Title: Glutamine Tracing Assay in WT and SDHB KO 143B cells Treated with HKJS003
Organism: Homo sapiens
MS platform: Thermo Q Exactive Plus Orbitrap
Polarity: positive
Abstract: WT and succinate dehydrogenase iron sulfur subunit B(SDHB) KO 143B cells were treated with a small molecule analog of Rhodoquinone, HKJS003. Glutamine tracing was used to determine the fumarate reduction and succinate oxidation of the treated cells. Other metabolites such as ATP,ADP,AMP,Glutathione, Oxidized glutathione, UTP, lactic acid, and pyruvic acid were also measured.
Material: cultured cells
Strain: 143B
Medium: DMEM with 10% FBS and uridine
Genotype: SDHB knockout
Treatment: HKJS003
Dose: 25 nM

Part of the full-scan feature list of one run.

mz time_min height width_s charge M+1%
356.218 6.51 8.0e4 16 - -
257.057 6.51 7.8e4 19 - -
166.073 6.51 7.1e4 13 - -
303.133 6.51 6.7e4 7 - -
315.172 6.51 5.4e4 12 - -
134.064 6.51 5.2e4 46 - -
188.054 6.51 4.6e4 13 - -
293.080 6.51 4.5e4 7 - -
117.139 6.51 4.5e4 26 - -
240.142 6.51 4.0e4 49 - -
209.154 6.51 3.6e4 28 - -
186.197 6.51 3.3e4 20 - -
170.129 6.51 3.1e4 22 - -
288.203 6.54 5.0e5 19 1 14
80.050 6.54 3.2e5 14 - -
244.094 6.54 2.0e5 13 - -
301.111 6.54 1.8e5 14 - -
257.124 6.54 1.8e5 17 - -
158.118 6.54 1.6e5 19 - -
298.161 6.54 1.5e5 14 - -
117.068 6.54 1.3e5 9 - -
194.103 6.54 1.0e5 19 - -
256.059 6.54 1.0e5 16 - -
760.585 6.54 9.0e4 23 1 59
198.974 6.54 5.7e4 14 - -
746.606 6.54 5.4e4 17 - -
141.066 6.54 4.8e4 12 - -
500.297 6.54 4.5e4 6 - -
396.196 6.54 4.4e4 13 - -
136.112 6.54 4.4e4 45 - -
164.107 6.54 4.0e4 42 - -
327.166 6.54 4.0e4 9 - -
400.887 6.54 4.0e4 23 - -
158.137 6.54 3.5e4 35 - -
138.066 6.54 3.5e4 38 - -
105.070 6.54 3.5e4 45 - -
264.125 6.54 3.5e4 17 - -
215.094 6.54 3.4e4 9 - -
702.537 6.54 3.2e4 29 - -
124.087 6.56 3.0e5 72 1 12
217.118 6.56 1.9e5 23 - -
72.083 6.56 1.8e5 10 - -
140.068 6.56 1.5e5 14 - -
227.114 6.56 1.4e5 30 - -
320.143 6.56 1.0e5 16 - -
374.214 6.56 9.3e4 12 - -
418.178 6.56 8.1e4 10 - -
72.086 6.56 7.6e4 7 - -
261.145 6.56 6.8e4 14 - -
341.104 6.56 6.3e4 13 - -
83.086 6.56 4.5e4 36 - -
164.930 6.56 4.5e4 33 - -
146.162 6.56 3.5e4 14 - -
263.081 6.56 3.4e4 20 - -
72.084 6.58 1.5e5 10 - -
118.073 6.58 1.4e5 17 - -
196.064 6.58 1.1e5 16 - -
270.145 6.58 1.1e5 23 - -
142.086 6.58 8.8e4 36 - -
163.047 6.58 8.2e4 14 - -
72.085 6.58 7.4e4 9 - -
222.135 6.58 5.4e4 16 - -
385.178 6.58 3.9e4 7 - -
152.057 6.61 4.0e5 14 - -
214.099 6.61 8.1e4 29 - -
166.123 6.61 3.2e4 7 - -
284.099 6.63 3.4e5 14 - -
85.077 6.63 5.2e4 46 - -
208.133 6.63 4.8e4 12 - -
251.201 6.63 3.9e4 30 - -
119.075 6.66 4.7e5 6 - -
322.055 6.66 3.9e5 13 - -
74.100 6.66 7.8e4 9 - -
169.134 6.66 6.0e4 51 - -
145.097 6.66 5.5e4 45 - -
209.069 6.66 4.0e4 23 - -
154.123 6.66 3.7e4 43 - -
89.060 6.68 4.3e4 16 - -
297.243 6.68 3.6e4 46 - -
142.948 6.70 7.0e4 65 - -
140.107 6.70 6.8e4 35 - -
194.118 6.73 5.4e5 180 - -
156.102 6.73 4.1e5 11 - -
160.035 6.73 3.9e5 16 - -
116.065 6.73 2.2e5 20 - -
123.092 6.73 2.1e5 11 - -
166.049 6.73 1.4e5 17 - -
158.165 6.73 8.1e4 45 - -
138.053 6.75 4.3e5 13 - -
143.069 6.75 1.8e5 16 - -
437.133 6.75 1.4e5 22 - -
158.100 6.75 6.8e4 19 - -
183.169 6.75 6.7e4 13 - -
116.076 6.78 4.4e5 13 - -
122.080 6.78 3.7e5 13 - -
144.138 6.78 2.3e5 137 - -
124.089 6.78 2.1e5 11 - -
163.054 6.78 2.0e5 10 - -
116.082 6.78 2.0e5 7 - -
121.094 6.78 1.8e5 14 - -
182.073 6.78 1.7e5 7 - -
260.197 6.78 1.7e5 36 - -
144.066 6.78 1.5e5 17 - -
182.092 6.78 1.4e5 17 - -
116.053 6.78 1.3e5 10 - -
116.061 6.78 1.3e5 14 - -
363.090 6.78 1.2e5 19 - -
227.079 6.78 9.6e4 13 - -
121.100 6.78 9.5e4 13 - -
172.097 6.78 7.1e4 52 - -
213.094 6.78 7.1e4 33 - -
468.390 6.78 4.8e4 16 - -
163.111 6.80 3.4e5 14 - -
88.078 6.80 1.1e5 6 - -
126.092 6.80 9.8e4 17 - -
106.053 6.80 9.1e4 120 - -
140.082 6.80 7.7e4 111 - -
267.072 6.80 7.3e4 20 - -
332.175 6.80 7.2e4 16 - -
161.104 6.80 6.9e4 9 - -
161.032 6.80 6.9e4 14 - -
171.153 6.80 6.6e4 13 - -
193.095 6.80 6.5e4 29 - -
211.105 6.82 4.7e5 14 1 18
73.076 6.82 2.3e5 11 - -
223.108 6.82 2.0e5 14 - -
107.049 6.82 9.3e4 22 - -
371.163 6.82 8.3e4 20 - -
131.086 6.82 7.8e4 82 - -
298.115 6.82 7.2e4 9 - -
344.228 6.82 6.8e4 11 - -
204.063 6.85 4.3e5 16 - -
327.159 6.85 1.6e5 17 - -
203.223 6.85 1.5e5 68 - -
74.073 6.85 1.4e5 16 - -
160.097 6.85 1.4e5 16 - -
98.060 6.85 1.1e5 14 - -
160.076 6.85 1.1e5 20 - -
261.121 6.85 8.8e4 19 - -
186.124 6.85 7.6e4 14 - -
145.097 6.85 7.4e4 19 - -
245.150 6.85 6.5e4 14 - -
121.065 6.87 2.9e5 17 - -
137.060 6.87 1.6e5 13 - -
132.081 6.87 1.5e5 19 - -
126.103 6.87 1.1e5 23 - -
220.037 6.87 1.1e5 13 - -
371.240 6.87 7.5e4 19 - -
445.165 6.87 7.4e4 22 - -
109.065 6.87 6.3e4 16 - -
106.065 6.87 6.0e4 26 - -
241.155 6.90 5.3e5 14 1 14
163.054 6.90 2.6e5 39 - -
192.074 6.90 1.4e5 23 - -
206.081 6.90 1.3e5 14 - -
171.090 6.90 1.1e5 14 - -
191.130 6.90 9.3e4 19 - -
213.112 6.90 7.3e4 10 - -
152.071 6.90 7.0e4 6 - -
684.203 6.90 6.8e4 48 - -
311.023 6.90 6.0e4 10 - -
166.065 6.90 4.9e4 36 - -
195.138 6.90 4.6e4 39 - -
183.079 6.92 2.5e5 17 - -
429.101 6.92 2.2e5 14 - -
112.113 6.92 1.6e5 87 - -
164.071 6.92 1.3e5 17 - -
109.076 6.92 1.3e5 27 - -
103.055 6.92 9.1e4 17 - -
252.095 6.92 7.8e4 14 - -
205.067 6.92 7.0e4 6 - -
74.094 6.92 7.0e4 10 - -
260.059 6.92 7.0e4 19 - -
300.202 6.92 7.0e4 10 - -
108.081 6.92 5.6e4 13 - -
181.122 6.92 4.3e4 51 - -
242.019 6.94 2.3e5 16 - -
182.074 6.94 2.2e5 13 - -
115.051 6.94 9.5e4 7 - -
105.045 6.94 7.9e4 9 - -
196.133 6.94 3.6e4 12 - -
198.113 6.94 3.6e4 23 - -
201.160 6.94 3.4e4 27 - -
124.044 6.94 3.1e4 16 - -
225.173 6.97 2.4e5 88 - -
289.206 6.97 4.9e4 10 - -
405.200 6.97 4.7e4 23 - -
261.145 6.97 4.5e4 17 - -
122.081 6.99 4.2e5 17 - -
146.081 6.99 3.2e5 20 - -
230.114 6.99 9.2e4 12 - -
286.104 6.99 7.2e4 23 - -
560.471 6.99 7.1e4 27 - -
224.059 6.99 6.3e4 13 - -
225.125 6.99 5.4e4 19 - -
133.061 6.99 5.3e4 13 - -
285.070 6.99 5.1e4 7 - -
106.087 6.99 3.1e4 20 - -
148.994 6.99 2.7e4 12 - -
104.107 7.01 4.1e5 13 - -
133.099 7.01 3.2e5 12 - -
110.060 7.01 1.7e5 22 - -
82.066 7.01 9.4e4 17 - -
153.041 7.01 5.8e4 7 - -
151.035 7.01 3.8e4 23 - -
658.511 7.01 3.7e4 13 - -
186.112 7.01 3.5e4 20 - -
417.377 7.01 3.5e4 10 - -
149.060 7.01 3.3e4 6 - -
143.082 7.04 1.5e5 17 - -
89.108 7.04 1.0e5 30 - -
343.234 7.04 9.6e4 17 - -
118.091 7.04 5.9e4 10 - -
122.007 7.04 4.2e4 12 - -
169.097 7.04 4.1e4 16 - -
167.093 7.04 4.0e4 25 - -
314.269 7.04 3.7e4 13 - -
166.123 7.04 3.1e4 10 - -
288.020 7.04 2.6e4 6 - -
248.027 7.06 2.2e5 12 - -
139.018 7.06 1.2e5 26 - -
172.035 7.06 1.0e5 13 - -
264.001 7.06 6.8e4 10 - -
161.092 7.06 6.4e4 19 - -
171.138 7.06 4.7e4 53 - -
332.009 7.06 3.3e4 6 - -
229.155 7.09 3.4e5 13 - -
129.139 7.09 2.4e5 105 - -
199.015 7.09 1.1e5 30 - -
105.045 7.09 8.6e4 7 - -
212.033 7.09 4.5e4 7 - -
83.086 7.09 4.4e4 42 - -
233.063 7.09 3.9e4 10 - -
78.956 7.09 3.9e4 9 - -
368.425 7.09 3.2e4 16 - -
126.078 7.09 3.1e4 6 - -
166.975 7.09 2.5e4 7 - -
123.041 7.11 5.4e5 94 1 15
371.113 7.11 9.7e4 12 - -
136.087 7.11 7.7e4 97 - -
241.180 7.11 4.9e4 53 - -
158.173 7.11 4.6e4 53 - -
141.051 7.11 4.5e4 25 - -
164.067 7.14 3.0e5 87 1 14
144.928 7.14 2.4e5 12 - -
157.989 7.14 2.0e5 27 - -
183.149 7.14 1.0e5 110 - -
158.986 7.14 9.4e4 39 - -
156.150 7.14 8.3e4 68 - -
125.082 7.14 6.5e4 56 - -
147.078 7.14 5.4e4 45 - -
361.198 7.14 4.8e4 22 - -
162.091 7.14 4.8e4 14 - -
139.988 7.14 4.3e4 16 - -
186.944 7.14 4.3e4 7 - -
475.321 7.14 2.8e4 19 - -
119.090 7.16 4.0e5 9 1 14
133.099 7.16 2.6e5 99 - -
156.991 7.16 2.4e5 88 - -
291.146 7.16 6.8e4 17 - -
313.321 7.16 5.3e4 52 - -
350.102 7.16 4.8e4 10 - -
388.254 7.16 4.6e4 22 - -
174.112 7.16 3.2e4 10 - -
181.008 7.18 1.1e5 12 - -
344.134 7.18 8.8e4 12 - -
399.250 7.18 8.0e4 27 - -
198.007 7.18 7.0e4 26 - -
164.930 7.18 4.9e4 25 - -
104.037 7.18 3.8e4 9 - -
178.109 7.21 2.5e5 13 - -
163.110 7.21 1.7e5 12 - -
80.948 7.21 1.7e5 9 - -
416.373 7.21 1.1e5 33 - -
174.089 7.21 9.4e4 13 - -
165.051 7.21 9.0e4 12 - -
125.038 7.21 8.0e4 27 - -
277.117 7.21 7.1e4 19 - -
176.102 7.21 5.9e4 9 - -
183.169 7.21 5.1e4 55 - -
220.133 7.21 5.0e4 38 - -
128.082 7.21 4.7e4 25 - -
117.139 7.21 4.4e4 16 - -
531.408 7.21 4.3e4 27 - -
177.099 7.21 4.2e4 9 - -
708.512 7.21 4.1e4 22 - -
213.149 7.21 4.0e4 40 - -
283.122 7.21 3.5e4 14 - -
159.100 7.21 3.3e4 16 - -
179.106 7.23 2.5e5 13 - -
256.119 7.23 1.1e5 12 - -
428.276 7.23 9.0e4 33 - -
256.157 7.23 8.9e4 14 - -
96.922 7.23 8.7e4 14 - -
219.027 7.23 7.7e4 14 - -
87.045 7.23 6.3e4 16 - -
393.206 7.23 6.1e4 25 - -
264.085 7.23 5.9e4 9 - -
100.051 7.23 5.8e4 45 - -
185.184 7.23 5.7e4 56 - -
198.017 7.23 4.6e4 20 - -
300.192 7.23 4.5e4 9 - -
177.051 7.23 4.1e4 9 - -
289.274 7.23 3.9e4 14 - -
387.124 7.23 3.8e4 7 - -
188.129 7.23 3.2e4 13 - -
211.144 7.23 3.0e4 12 - -
80.948 7.26 2.5e5 35 - -
251.140 7.26 2.2e5 13 - -
242.103 7.26 1.3e5 10 - -
255.135 7.26 1.3e5 26 - -
275.191 7.26 8.1e4 13 - -
139.087 7.26 6.0e4 39 - -
121.975 7.26 5.0e4 17 - -
286.238 7.26 4.9e4 43 - -
263.133 7.26 4.5e4 43 - -
267.976 7.26 4.2e4 12 - -
91.095 7.26 3.3e4 36 - -
178.127 7.26 3.3e4 13 - -
197.090 7.28 5.5e5 13 1 6
385.129 7.28 2.1e5 12 - -
213.123 7.28 1.3e5 17 - -
292.036 7.28 9.5e4 13 - -
213.064 7.28 8.5e4 12 - -
243.109 7.28 7.7e4 22 - -
219.072 7.28 6.5e4 12 - -
118.091 7.28 6.5e4 38 - -
146.124 7.28 6.2e4 6 - -
156.102 7.28 6.1e4 26 - -
101.071 7.28 5.8e4 59 - -
218.140 7.28 4.2e4 9 - -
536.373 7.28 4.0e4 22 - -
123.081 7.28 3.9e4 29 - -
87.056 7.28 3.3e4 36 - -
184.133 7.28 2.9e4 13 - -
131.156 7.28 2.9e4 14 - -
210.017 7.30 4.9e5 12 - -
225.131 7.30 1.9e5 158 - -
204.009 7.30 1.6e5 9 - -
284.197 7.30 1.4e5 13 - -
147.022 7.30 1.3e5 16 - -
75.027 7.30 1.2e5 12 - -
74.100 7.30 1.1e5 10 - -
225.991 7.30 9.4e4 10 - -
244.129 7.30 8.8e4 16 - -
129.066 7.30 8.7e4 17 - -
167.053 7.30 5.4e4 9 - -
215.158 7.30 4.4e4 45 - -
532.440 7.30 3.8e4 16 - -
186.149 7.30 3.8e4 33 - -
72.045 7.30 3.1e4 13 - -
148.043 7.30 3.1e4 10 - -
198.089 7.33 4.5e5 12 - -
74.024 7.33 1.5e5 13 - -
253.143 7.33 1.2e5 13 - -
414.178 7.33 6.3e4 10 - -
137.108 7.33 3.8e4 22 - -
550.629 7.33 3.1e4 12 - -
112.076 7.35 1.3e5 19 - -
257.154 7.35 1.2e5 14 - -
82.945 7.35 8.7e4 26 - -
247.129 7.35 8.5e4 14 - -
277.200 7.35 7.7e4 42 - -
130.164 7.35 4.9e4 35 - -
138.066 7.35 4.1e4 13 - -
158.081 7.35 3.8e4 20 - -
250.108 7.35 3.4e4 6 - -
286.130 7.38 3.9e5 12 1 12
180.087 7.38 9.0e4 13 - -
474.293 7.38 7.0e4 12 - -
313.176 7.38 4.4e4 27 - -
658.511 7.38 3.1e4 10 - -
168.069 7.38 3.1e4 27 - -
190.050 7.38 2.5e4 9 - -
291.022 7.40 4.6e5 10 - -
148.097 7.40 3.4e5 16 - -
344.091 7.40 2.6e5 10 - -
203.103 7.40 2.2e5 13 - -
224.113 7.40 1.5e5 10 - -
279.119 7.40 8.9e4 10 - -
306.995 7.40 8.5e4 9 - -
212.104 7.40 7.8e4 26 - -
380.112 7.40 6.5e4 10 - -
209.103 7.40 5.8e4 6 - -
537.073 7.40 4.4e4 6 - -
383.218 7.40 4.3e4 35 - -
192.138 7.40 3.9e4 45 - -
292.116 7.42 4.4e5 9 - -
300.165 7.42 3.1e5 12 1 12
277.090 7.42 2.2e5 12 - -
205.068 7.42 1.9e5 10 - -
246.181 7.42 1.5e5 13 - -
143.045 7.42 1.3e5 9 - -
285.014 7.42 1.1e5 7 - -
209.117 7.42 7.9e4 10 - -
97.040 7.42 7.5e4 9 - -
348.980 7.42 7.0e4 12 - -
294.066 7.42 5.7e4 17 - -
289.049 7.42 5.7e4 20 - -
349.108 7.42 5.5e4 10 - -
